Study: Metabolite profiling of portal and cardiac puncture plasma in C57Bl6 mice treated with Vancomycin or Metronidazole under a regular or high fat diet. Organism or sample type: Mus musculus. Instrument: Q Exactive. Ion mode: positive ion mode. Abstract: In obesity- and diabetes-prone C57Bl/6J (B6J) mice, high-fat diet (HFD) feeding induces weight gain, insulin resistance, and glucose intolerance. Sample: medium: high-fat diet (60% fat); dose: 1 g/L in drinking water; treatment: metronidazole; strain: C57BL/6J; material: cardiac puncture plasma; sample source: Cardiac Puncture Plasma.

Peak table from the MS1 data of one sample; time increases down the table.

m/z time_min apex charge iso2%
360.336 5.56 1.1e6 - -
782.598 5.57 7.6e5 1 -
388.391 5.57 4.5e5 1 -
267.153 5.57 7.2e5 1 -
428.246 5.57 3.1e5 - -
639.442 5.57 2.3e5 2 -
719.496 5.57 2.1e5 - -
85.393 5.57 2.0e5 - -
754.567 5.58 1.8e6 - -
780.581 5.58 7.6e5 - -
84.945 5.58 2.5e5 - -
84.943 5.58 1.7e5 - -
750.535 5.59 2.6e6 1 -
755.570 5.59 9.5e5 1 9
474.203 5.59 1.8e5 1 -
186.075 5.59 4.2e5 1 -
762.499 5.59 2.3e5 1 -
728.552 5.60 5.4e5 1 -
726.537 5.61 5.9e5 1 -
738.500 5.61 2.4e5 1 -
342.370 5.61 2.4e5 1 -
771.561 5.61 1.8e5 - -
83.060 5.62 5.9e5 - -
332.307 5.62 3.1e5 1 36
700.521 5.62 5.2e5 1 -
745.492 5.62 3.5e5 1 13
307.163 5.63 2.2e5 1 -
80.024 5.63 1.3e6 - -
368.286 5.63 1.7e5 1 -
539.381 5.63 1.7e5 - -
742.531 5.63 1.9e6 1 -
276.068 5.63 7.6e5 1 6
758.598 5.63 5.0e5 1 -
173.091 5.64 4.3e5 - -
366.289 5.64 5.7e5 1 -
185.127 5.64 4.5e5 1 -
393.308 5.64 1.9e5 - -
690.977 5.64 1.7e5 - -
516.298 5.64 1.7e5 - -
81.017 5.66 2.7e6 - -
74.096 5.66 2.2e6 - -
130.158 5.66 8.2e5 - -
581.329 5.66 2.4e5 1 -
760.612 5.66 1.8e5 1 20
83.060 5.66 6.4e5 - -
730.568 5.67 1.6e6 1 -
732.583 5.67 6.8e5 1 12
226.142 5.67 5.8e5 - -
428.186 5.67 3.0e5 1 -
690.475 5.67 2.0e5 1 -
520.034 5.67 1.9e5 - -
716.516 5.67 2.3e6 1 21
342.137 5.67 2.1e5 - -
214.080 5.67 1.7e5 - -
348.323 5.68 2.2e5 - -
677.241 5.68 3.8e5 1 14
702.537 5.68 3.5e5 1 -
571.425 5.68 2.8e5 2 -
270.313 5.69 4.9e5 1 -
704.552 5.69 2.8e5 1 13
519.699 5.69 2.0e5 1 -
619.442 5.69 1.7e5 1 -
254.158 5.71 3.0e5 1 -
340.355 5.71 1.6e6 1 2
262.178 5.72 3.3e5 - -
171.148 5.73 4.9e5 - -
374.339 5.73 4.4e5 - -
74.096 5.74 2.6e6 - -
361.271 5.74 3.6e5 1 -
157.060 5.74 5.9e5 1 -
468.438 5.74 5.4e5 1 6
242.282 5.74 4.4e5 1 -
500.352 5.74 2.0e5 - -
621.298 5.74 1.9e5 - -
335.092 5.75 2.6e5 - -
256.298 5.75 2.4e5 1 -
553.722 5.75 1.7e5 3 -
203.051 5.76 2.6e5 - -
342.137 5.76 8.3e5 - -
162.075 5.76 5.1e5 - -
180.086 5.76 1.9e5 - -
417.072 5.78 1.6e5 - -
314.339 5.78 1.8e5 - -
81.017 5.79 2.2e6 - -
440.407 5.79 9.0e5 1 7
83.060 5.80 5.4e5 - -
346.308 5.80 1.7e6 1 -
516.191 5.80 9.6e5 1 5
112.050 5.80 5.3e5 - -
258.107 5.80 4.4e5 1 -
312.324 5.80 3.9e5 1 -
496.204 5.80 2.7e5 1 -
286.308 5.80 2.3e5 1 -
593.438 5.81 2.9e5 2 -
534.375 5.81 2.0e5 3 -
173.091 5.81 9.8e5 1 -
166.071 5.81 7.2e5 - -
155.081 5.81 2.3e5 - -
228.267 5.82 1.9e6 1 1
342.370 5.82 9.2e5 1 5
214.252 5.82 4.2e5 1 -
340.391 5.83 7.9e5 1 4
259.200 5.83 3.0e5 - -
166.071 5.84 1.9e6 - -
372.240 5.84 2.2e5 1 -
388.251 5.84 1.4e6 1 3
139.049 5.85 1.8e6 - -
358.225 5.85 1.8e5 1 -
515.027 5.85 1.7e5 3 -
166.071 5.85 2.5e6 1 -
188.053 5.85 2.9e5 - -
603.289 5.86 2.3e5 1 -
472.272 5.86 8.1e5 1 -
258.277 5.86 7.1e5 1 -
173.077 5.86 2.4e5 - -
211.043 5.86 1.8e5 - -
376.354 5.86 1.7e5 - -
379.235 5.86 1.6e5 - -
242.282 5.87 3.1e5 1 -
500.303 5.87 1.7e5 1 -
272.256 5.87 1.6e5 - -
356.277 5.88 2.4e5 - -
203.051 5.88 1.2e6 - -
244.077 5.88 9.4e5 1 -
312.360 5.88 6.0e5 1 -
318.277 5.88 3.9e5 1 -
137.045 5.88 3.7e5 - -
300.287 5.88 3.1e5 1 -
204.085 5.88 2.9e5 - -
222.096 5.88 2.6e5 - -
337.209 5.88 2.0e5 1 -
180.086 5.88 1.8e5 - -
186.221 5.88 1.4e6 1 -
200.236 5.89 1.4e6 1 -
328.318 5.89 2.0e5 1 -
80.024 5.89 8.1e5 - -
169.075 5.90 2.7e5 1 -
245.184 5.91 1.3e6 1 -
430.386 5.91 2.3e5 1 -
314.339 5.91 1.9e5 - -
348.323 5.92 7.1e5 1 -
226.142 5.92 8.0e5 1 -
246.093 5.92 2.3e5 - -
570.116 5.93 2.1e6 1 14
323.194 5.93 3.1e5 1 -
284.329 5.93 6.6e5 1 -
560.324 5.93 2.1e5 1 -
80.024 5.94 7.7e5 - -
230.246 5.94 1.2e6 1 -
102.127 5.94 5.4e5 - -
224.111 5.94 1.8e5 - -
216.031 5.95 7.8e5 1 5
331.037 5.95 6.1e5 - -
459.200 5.96 3.6e5 1 -
369.136 5.96 2.7e5 1 -
231.169 5.96 2.3e6 1 -
615.450 5.96 2.6e5 2 -
402.355 5.96 1.7e5 1 -
144.981 5.97 1.8e6 - -
278.246 5.97 4.8e5 1 -
474.253 5.97 3.2e5 1 -
172.205 5.98 2.7e5 - -
529.703 5.98 2.0e5 3 -
288.287 5.98 1.8e5 1 -
80.024 5.98 7.2e5 - -
339.204 5.99 5.3e5 1 -
626.153 5.99 3.9e5 1 45
460.237 5.99 2.8e5 1 -
314.303 6.00 2.5e5 1 -
218.047 6.00 9.5e5 1 4
87.055 6.00 2.5e5 - -
320.292 6.00 2.5e5 1 -
509.157 6.01 1.3e6 1 5
129.065 6.01 4.4e5 1 -
163.132 6.01 6.8e5 - -
231.115 6.01 6.6e5 - -
282.046 6.01 2.8e5 - -
630.164 6.03 4.3e5 1 7
465.811 6.04 1.1e6 1 99
434.154 6.04 4.2e5 1 -
469.807 6.04 4.0e5 - -
182.189 6.04 2.9e5 - -
186.221 6.04 5.6e5 1 -
355.120 6.04 2.5e5 - -
353.220 6.04 1.6e6 1 -
463.813 6.04 3.2e5 - -
202.215 6.05 6.5e5 1 -
198.184 6.05 5.3e5 - -
391.281 6.05 2.5e5 - -
261.129 6.05 1.7e5 - -
773.154 6.05 9.2e5 1 23
96.769 6.05 4.4e5 - -
391.071 6.05 4.1e5 - -
135.101 6.05 2.3e5 - -
563.724 6.05 2.1e5 - -
306.240 6.05 2.0e5 - -
171.185 6.05 2.0e5 - -
193.099 6.05 1.7e5 - -
167.014 6.05 1.6e5 - -
425.037 6.06 5.0e5 1 8
195.148 6.06 4.4e5 - -
131.155 6.06 4.2e5 - -
139.020 6.06 3.5e5 - -
103.053 6.06 2.5e5 - -
217.103 6.06 1.8e5 - -
79.018 6.06 1.7e5 - -
409.063 6.06 1.4e6 1 -
285.186 6.06 2.1e5 - -
157.169 6.07 2.3e5 - -
637.964 6.07 2.0e5 2 -
246.093 6.08 2.3e5 - -
319.220 6.08 3.5e5 1 -
420.175 6.08 2.5e5 1 -
144.981 6.09 1.8e6 - -
250.078 6.09 1.5e6 - -
228.267 6.09 6.9e5 1 -
131.164 6.09 2.2e5 - -
637.463 6.09 2.1e5 - -
183.091 6.09 1.9e5 - -
140.999 6.09 3.1e5 - -
130.154 6.10 2.2e5 - -
432.277 6.11 1.3e6 1 4
173.106 6.11 8.1e5 - -
102.127 6.11 6.6e5 - -
202.052 6.11 6.0e5 1 -
300.197 6.11 2.2e6 1 5
430.226 6.12 1.1e6 1 -
274.089 6.12 6.0e5 1 5
228.096 6.13 1.5e6 1 -
102.127 6.13 7.0e5 1 -
300.287 6.13 4.0e5 1 -
628.323 6.13 3.9e5 1 -
477.167 6.13 3.7e5 1 -
223.106 6.13 2.6e6 1 -
516.298 6.13 1.3e6 - -
124.086 6.13 4.8e5 - -
245.087 6.13 3.1e5 - -
206.080 6.13 2.5e5 1 -
136.075 6.13 1.9e5 - -
173.106 6.14 1.6e6 1 -
175.125 6.14 1.8e5 - -
521.254 6.14 2.2e5 1 -
75.099 6.14 2.1e5 - -
173.077 6.15 3.5e5 - -
139.122 6.15 1.8e5 - -
292.225 6.15 2.1e5 - -
144.981 6.16 2.1e6 - -
146.979 6.16 1.3e6 1 -
102.127 6.16 7.6e5 - -
517.302 6.16 3.5e5 1 -
116.106 6.16 1.6e5 - -
86.059 6.17 7.4e5 - -
80.024 6.17 5.7e5 - -
276.197 6.17 3.1e5 1 -
101.070 6.17 4.8e5 - -
124.075 6.17 4.0e5 - -
215.138 6.17 2.0e5 - -
604.349 6.17 1.7e5 - -
274.181 6.18 1.3e6 1 -
365.102 6.18 8.5e5 - -
286.152 6.18 2.2e5 - -
127.072 6.18 1.6e5 - -
126.021 6.18 2.1e6 - -
232.062 6.18 1.2e6 - -
103.053 6.18 9.7e5 - -
264.078 6.18 4.3e5 - -
100.111 6.18 1.9e5 - -
254.127 6.18 1.8e5 - -
659.475 6.18 1.7e5 - -
253.116 6.19 4.6e5 - -
204.092 6.19 3.3e5 - -
132.047 6.19 2.3e5 - -
343.121 6.19 1.7e6 - -
189.122 6.19 9.7e5 - -
79.022 6.19 4.3e5 - -
79.023 6.19 3.6e5 - -
255.078 6.20 9.5e5 - -
354.135 6.20 6.6e5 - -
353.097 6.20 4.3e5 - -
474.202 6.20 7.1e5 - -
217.103 6.20 6.0e5 - -
188.021 6.20 5.5e5 - -
227.058 6.21 1.0e6 - -
91.053 6.22 1.4e6 - -
77.037 6.22 1.6e6 - -
123.060 6.22 1.5e6 - -
118.064 6.24 2.8e6 - -
208.042 6.24 1.8e6 - -
107.048 6.24 9.1e5 - -
78.045 6.24 2.4e6 - -
160.134 6.24 2.1e6 - -
77.037 6.25 1.0e6 - -
144.080 6.25 2.2e6 - -
640.547 6.25 2.0e6 - -
160.074 6.25 8.7e5 - -
91.053 6.26 8.1e5 - -
127.019 6.27 1.5e6 - -
216.084 6.28 1.2e6 - -
398.030 6.28 2.0e6 - -
581.085 6.28 1.6e6 - -
640.540 6.28 5.8e5 - -
127.020 6.29 2.3e6 - -
144.981 6.29 1.2e6 - -
626.075 6.29 2.7e6 - -
523.045 6.29 1.1e6 - -
773.070 6.29 8.6e5 - -
198.184 6.29 6.7e5 - -
167.047 6.30 2.7e6 - -
376.048 6.30 2.5e6 - -
527.293 6.30 1.7e6 - -
143.048 6.30 1.1e6 - -
136.083 6.30 7.0e5 - -
309.178 6.30 4.4e5 - -
466.326 6.30 4.2e5 - -
628.071 6.30 4.9e5 - -
160.135 6.30 1.8e5 - -
130.158 6.31 9.9e5 - -
273.017 6.31 5.5e5 - -
252.033 6.31 4.4e5 - -
319.109 6.31 4.3e5 - -
333.124 6.31 4.0e5 - -
640.548 6.31 2.4e5 - -
152.106 6.31 2.5e6 1 -
133.060 6.31 1.1e6 - -
195.122 6.31 9.9e5 - -
230.063 6.31 2.4e5 - -
114.091 6.31 2.2e5 - -
467.294 6.31 2.2e5 - -
239.147 6.32 5.0e5 - -
204.075 6.32 1.7e5 - -
87.055 6.32 2.1e5 - -
331.121 6.32 1.8e5 - -
151.096 6.33 6.3e5 - -
286.272 6.33 5.4e5 - -
278.123 6.33 2.9e5 - -
169.985 6.33 9.5e5 - -
149.999 6.33 4.6e5 - -
524.272 6.33 3.4e5 - -
199.041 6.33 2.4e5 - -
173.164 6.33 8.4e5 - -
341.081 6.33 2.3e5 - -
81.017 6.34 1.1e6 - -
146.979 6.34 6.5e5 - -
257.093 6.34 5.0e5 - -
451.087 6.34 3.0e5 - -
141.065 6.34 2.4e5 - -
457.310 6.34 2.4e5 - -
111.091 6.34 2.1e5 - -
146.153 6.34 1.6e5 - -
83.060 6.34 4.6e5 - -
145.169 6.34 1.8e5 - -
196.153 6.34 1.6e5 - -
142.158 6.35 2.1e5 - -
256.174 6.35 2.0e5 - -
476.303 6.35 1.2e6 1 6
132.101 6.35 4.4e5 - -
438.295 6.35 4.0e5 - -
220.107 6.35 2.4e5 - -
327.065 6.36 2.3e6 - -
391.281 6.36 2.8e5 - -
349.047 6.36 2.0e5 - -
143.153 6.36 2.0e5 - -
80.020 6.36 1.8e5 - -
387.081 6.36 1.7e5 - -
423.268 6.36 8.0e5 1 -
349.119 6.37 2.7e5 - -
275.169 6.37 1.8e5 - -
143.081 6.37 1.7e5 - -
90.976 6.37 1.7e5 - -
561.327 6.37 4.6e5 - -
80.024 6.37 4.2e5 - -
217.103 6.37 3.3e5 - -
328.069 6.37 2.4e5 - -
548.272 6.38 3.4e5 1 -
126.054 6.38 2.1e5 - -
560.323 6.38 1.5e6 - -
255.078 6.38 2.5e5 - -
281.111 6.39 2.5e6 1 -
204.057 6.39 8.1e5 - -
427.074 6.39 1.9e5 - -
565.279 6.39 5.4e5 1 -
296.093 6.39 4.0e5 - -
447.060 6.39 1.8e5 - -
121.064 6.40 7.2e5 - -
261.129 6.40 1.9e5 - -
406.095 6.40 1.7e5 - -
203.052 6.41 8.6e5 - -
504.304 6.41 6.8e5 1 -
138.090 6.41 5.0e5 - -
118.064 6.41 4.4e5 - -
524.272 6.41 3.6e5 1 -
220.062 6.41 1.9e5 - -
480.306 6.42 2.2e6 1 -
425.078 6.42 1.9e6 1 -
626.122 6.42 6.3e5 1 16
193.096 6.42 5.8e5 - -
128.081 6.42 2.0e5 - -
246.015 6.42 1.1e6 1 -
121.087 6.42 3.1e5 - -
308.192 6.42 1.9e5 - -
